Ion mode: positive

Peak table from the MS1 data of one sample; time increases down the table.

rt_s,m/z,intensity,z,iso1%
784,634.431,9.1e0,-,-
784,182.190,6.0e0,-,-
785,165.988,2.0e1,-,-
785,284.918,1.4e1,-,-
785,313.899,7.4e0,-,-
786,100.012,1.5e1,-,-
786,493.176,9.1e0,-,-
786,339.276,7.1e0,-,-
787,417.252,3.4e1,-,-
787,154.965,1.8e1,-,-
787,509.409,7.1e0,-,-
787,102.130,7.1e0,-,-
787,711.476,5.1e0,-,-
788,182.963,3.3e1,-,-
788,165.991,1.8e1,-,-
788,130.967,1.3e1,-,-
789,532.394,1.0e1,-,-
789,114.017,8.1e0,-,-
789,353.281,6.1e0,-,-
790,140.999,3.7e1,-,-
790,112.519,3.3e1,-,-
790,570.455,2.2e1,-,-
790,100.960,6.1e0,-,-
791,101.509,1.1e1,-,-
791,242.893,6.1e0,-,-
792,417.240,3.8e1,-,-
792,137.966,1.2e1,-,-
792,243.883,2.6e1,-,-
792,165.985,1.9e1,-,-
792,101.071,1.2e1,-,-
792,117.961,1.1e1,-,-
793,144.984,1.7e1,-,-
793,263.242,1.5e1,-,-
793,126.960,5.1e0,-,-
793,113.016,3.4e1,-,-
793,101.008,1.2e1,-,-
793,580.204,8.1e0,-,-
793,488.165,6.1e0,-,-
794,186.979,2.9e1,-,-
794,473.265,1.9e1,-,-
794,291.612,8.1e0,-,-
794,284.917,1.3e1,-,-
795,466.276,3.1e1,-,-
795,291.116,7.1e0,-,-
795,526.445,2.2e1,-,-
795,271.101,1.6e1,-,-
796,491.180,1.8e1,-,-
796,117.965,1.1e1,-,-
796,245.883,1.1e1,-,-
796,282.915,9.5e0,-,-
796,290.609,3.0e1,-,-
797,531.391,2.0e1,-,-
797,112.522,2.5e1,-,-
797,223.990,2.4e1,-,-
797,114.016,9.1e0,-,-
797,159.967,7.1e0,-,-
798,145.957,2.0e1,-,-
798,245.888,1.2e1,-,-
798,580.212,9.1e0,-,-
799,537.191,3.7e1,-,-
799,290.614,3.0e1,-,-
799,113.019,2.8e1,-,-
799,313.266,1.5e1,-,-
799,110.019,3.0e1,-,-
799,137.971,1.8e1,-,-
799,102.513,7.4e0,-,-
800,270.099,3.9e1,2,36
800,487.358,2.6e1,-,-
800,140.959,1.7e1,-,-
800,128.959,9.1e0,-,-
800,101.075,1.6e1,-,-
800,291.607,1.5e1,-,-
800,125.969,1.2e1,-,-
801,417.244,3.9e1,-,-
801,143.959,3.6e1,-,-
801,140.998,2.9e1,-,-
801,336.324,2.2e1,-,-
801,482.404,1.6e1,-,-
801,509.410,1.0e1,1,50
802,243.888,3.3e1,-,-
802,113.969,2.5e1,-,-
802,578.192,2.1e1,-,-
802,966.530,1.1e1,-,-
802,466.274,3.8e1,-,-
802,101.012,1.1e1,-,-
802,641.114,1.0e1,-,-
803,158.967,3.1e1,-,-
803,108.018,6.1e0,-,-
803,140.957,1.8e1,-,-
804,223.993,2.4e1,-,-
805,541.193,2.9e1,-,-
805,619.103,6.1e0,-,-
805,448.262,2.3e1,-,-
806,182.970,3.9e1,-,-
806,156.990,9.8e0,-,-
806,142.995,1.9e1,-,-
806,117.961,1.4e1,-,-
806,492.264,1.1e1,-,-
806,128.951,1.0e1,-,-
806,580.221,9.1e0,-,-
807,101.508,1.1e1,-,-
807,965.542,1.9e1,-,-
807,491.184,1.6e1,-,-
808,158.966,3.1e1,-,-
808,466.262,2.8e1,-,-
808,245.887,1.4e1,-,-
808,113.015,3.3e1,-,-
808,145.959,2.5e1,-,-
808,100.012,1.8e1,-,-
808,169.972,5.1e0,-,-
809,271.095,1.8e1,-,-
809,531.390,1.2e1,-,-
809,140.998,3.9e1,-,-
809,511.237,8.1e0,-,-
810,473.259,1.9e1,-,-
810,313.269,1.1e1,-,-
810,102.036,5.8e0,-,-
810,241.889,2.5e1,-,-
810,101.505,1.0e1,-,-
810,543.188,6.1e0,-,-
811,487.367,3.0e1,-,-
811,112.517,2.7e1,-,-
811,270.098,3.2e1,-,-
811,165.990,2.3e1,-,-
811,526.433,1.1e1,-,-
812,417.245,3.4e1,-,-
812,491.285,3.0e1,-,-
812,536.193,1.6e1,-,-
812,313.904,7.1e0,-,-
813,291.118,1.3e1,-,-
813,493.163,7.1e0,-,-
813,112.521,3.1e1,-,-
813,526.442,7.9e0,-,-
813,244.890,5.1e0,-,-
814,466.273,2.4e1,-,-
814,140.959,1.8e1,-,-
814,101.007,8.0e0,-,-
815,186.982,3.3e1,-,-
815,300.973,1.1e1,-,-
815,466.432,7.1e0,-,-
815,130.967,8.1e0,-,-
815,101.509,8.1e0,-,-
816,483.272,4.4e1,1,35
816,290.617,2.8e1,-,-
816,156.991,1.3e1,-,-
816,100.015,1.3e1,-,-
816,686.133,5.1e0,-,-
816,435.258,1.4e1,-,-
816,639.132,1.2e1,-,-
816,286.924,9.1e0,-,-
817,223.989,2.6e1,-,-
817,158.963,2.9e1,-,-
817,245.888,1.6e1,-,-
817,270.601,1.0e1,-,-
817,101.011,1.0e1,-,-
817,160.982,5.1e0,-,-
818,143.965,4.7e1,-,-
818,182.965,3.8e1,-,-
818,263.242,1.7e1,-,-
818,542.200,1.1e1,-,-
818,149.027,7.1e0,-,-
818,541.187,2.7e1,-,-
818,509.295,2.1e1,-,-
818,540.193,1.8e1,-,-
818,277.221,1.8e1,-,-
818,536.182,1.6e1,-,-
818,101.507,1.2e1,-,-
819,483.280,3.6e1,-,-
819,100.012,1.7e1,-,-
819,966.580,8.1e0,-,-
819,101.073,1.9e1,-,-
819,685.112,1.3e1,-,-
819,966.520,8.1e0,-,-
820,114.013,7.9e0,-,-
820,102.128,6.1e0,-,-
820,491.279,3.0e1,-,-
820,138.977,1.8e1,-,-
820,313.912,1.5e1,-,-
821,270.100,3.5e1,-,-
821,112.519,3.1e1,-,-
821,302.977,2.9e1,-,-
821,290.612,2.5e1,-,-
821,399.317,1.7e1,-,-
821,556.442,9.1e0,-,-
821,113.018,2.7e1,-,-
821,443.327,1.8e1,-,-
821,487.368,1.1e1,-,-
821,161.975,6.4e0,-,-
821,467.261,6.3e0,-,-
822,263.251,1.2e1,-,-
822,113.969,1.9e1,-,-
822,537.191,1.9e1,-,-
822,286.892,8.5e0,-,-
823,291.614,1.6e1,-,-
823,493.158,9.1e0,-,-
823,524.382,2.0e1,-,-
824,117.964,1.1e1,-,-
824,213.890,1.1e1,-,-
825,114.022,9.1e0,-,-
825,263.244,1.9e1,-,-
